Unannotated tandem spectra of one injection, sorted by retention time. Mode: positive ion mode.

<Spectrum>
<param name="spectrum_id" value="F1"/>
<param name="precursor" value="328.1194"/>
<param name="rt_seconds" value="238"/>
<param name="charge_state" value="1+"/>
<mz>70.065 84.081 97.016 113.894 130.050 148.061 152.032 186.020 197.061 236.071 267.222 286.108 328.119</mz>
<intensity>5 5 4 4 11 6 11 6 5 5 4 10 100</intensity>
</Spectrum>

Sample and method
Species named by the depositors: Bacteria
Acquired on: Q Exactive
Study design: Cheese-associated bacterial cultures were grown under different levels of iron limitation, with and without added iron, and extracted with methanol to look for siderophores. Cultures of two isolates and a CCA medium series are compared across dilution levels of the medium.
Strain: JB182
Title: Cheese culture extracts 20190516
Keywords: cheese, bacteria, siderophore
